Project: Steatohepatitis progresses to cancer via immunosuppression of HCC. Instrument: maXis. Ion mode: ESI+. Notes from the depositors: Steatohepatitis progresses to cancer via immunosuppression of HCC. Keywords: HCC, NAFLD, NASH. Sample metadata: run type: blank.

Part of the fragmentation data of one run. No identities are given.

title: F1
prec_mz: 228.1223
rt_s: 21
Mz: [84.9588, 98.0601, 114.0583, 115.0366, 125.0724, 133.0496, 140.0046, 141.9575, 143.0813, 158.0117, 161.0920, 162.0050, 162.0979, 163.1076, 176.0231, 186.9882, 204.0157, 205.0010]
intensity: [236, 152, 186, 145, 233, 243, 223, 111, 111, 412, 999, 122, 348, 779, 192, 203, 122, 277]

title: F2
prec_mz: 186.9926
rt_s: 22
Mz: [98.9728, 113.9632, 116.9850, 117.9744, 118.0161, 118.9727, 120.9664, 128.9507, 131.9738, 134.9986, 140.0015, 140.9915, 141.9594, 146.9657, 148.9789, 158.0135, 159.9700, 177.9823]
intensity: [161, 94, 217, 175, 65, 74, 65, 235, 94, 112, 67, 85, 448, 125, 78, 159, 999, 92]

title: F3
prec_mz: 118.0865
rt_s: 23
Mz: [116.9892, 117.9810, 118.0647, 118.0855]
intensity: [48, 62, 62, 999]

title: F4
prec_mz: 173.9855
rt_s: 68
Mz: [87.9955, 98.9752, 125.0030, 128.1044, 128.9540, 132.9576, 134.9939, 149.9624, 150.0154, 150.9725, 151.9375, 154.9678, 155.9621, 155.9795, 156.9639, 158.0069, 167.9722, 173.9854]
intensity: [68, 84, 68, 68, 81, 287, 139, 171, 174, 177, 119, 97, 77, 119, 77, 81, 145, 999]

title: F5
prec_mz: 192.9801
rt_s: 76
Mz: [81.0698, 84.9613, 115.9562, 119.0839, 135.0422, 142.9527, 146.9748, 148.9746, 150.9660, 164.9559, 164.9847, 165.9888, 166.9876, 168.9514, 182.9205, 192.9826]
intensity: [270, 324, 526, 419, 446, 149, 378, 338, 310, 391, 459, 230, 257, 391, 554, 999]

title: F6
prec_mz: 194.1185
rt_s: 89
Mz: [84.9588, 107.0510, 132.9268, 135.0437, 152.1045, 164.9480, 164.9942, 170.9566, 171.9675, 184.9422, 194.1200]
intensity: [96, 63, 46, 402, 105, 69, 99, 82, 43, 69, 999]

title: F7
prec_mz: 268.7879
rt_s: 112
Mz: [87.0225, 97.0272, 142.0756, 145.0933, 146.0857, 147.0705, 160.0441, 161.0939, 163.1088, 164.1096, 175.0912, 191.0837, 198.7793, 201.0642, 216.9801, 221.1125, 228.0900, 259.0718]
intensity: [142, 368, 87, 87, 81, 98, 452, 310, 999, 162, 84, 81, 125, 162, 116, 104, 87, 107]

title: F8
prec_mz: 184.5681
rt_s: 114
Mz: [84.9579, 87.0250, 105.0393, 115.0218, 134.1496, 137.0658, 141.9595, 147.0935, 149.0576, 151.0842, 152.0642, 158.0609, 159.9698, 160.0438, 160.9816, 167.0454, 175.0873, 176.0862]
intensity: [107, 170, 123, 95, 104, 123, 164, 151, 107, 113, 139, 164, 164, 999, 142, 101, 186, 129]

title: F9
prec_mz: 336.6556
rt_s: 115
Mz: [106.0642, 114.0529, 126.0545, 143.0839, 160.0461, 161.0904, 162.0879, 163.1078, 205.1204, 224.0956, 228.1195, 247.1043, 259.0782, 273.9976, 278.0704, 327.1739, 331.9370, 333.0956]
intensity: [511, 438, 479, 392, 511, 999, 187, 287, 392, 237, 169, 192, 251, 173, 214, 219, 224, 164]

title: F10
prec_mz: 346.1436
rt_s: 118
Mz: [80.0480, 114.0369, 125.0697, 126.0525, 133.0465, 143.0802, 144.0675, 145.0497, 160.0411, 161.0934, 163.1080, 187.0502, 211.1215, 215.0731, 220.1304, 272.8433, 295.1472, 333.0825]
intensity: [202, 274, 349, 317, 182, 281, 210, 147, 999, 392, 595, 147, 131, 139, 218, 131, 270, 190]

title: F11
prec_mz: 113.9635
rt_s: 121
Mz: [90.9486, 113.9633]
intensity: [326, 999]

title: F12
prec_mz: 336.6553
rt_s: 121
Mz: [83.0614, 96.0476, 105.0320, 114.0546, 125.0738, 144.0692, 160.0446, 161.0436, 161.0933, 163.1073, 195.8416, 205.1195, 238.0881, 253.0796, 273.0854, 319.1394, 333.0893, 334.1594]
intensity: [114, 171, 117, 386, 218, 386, 999, 218, 614, 345, 114, 647, 198, 124, 111, 158, 111, 111]
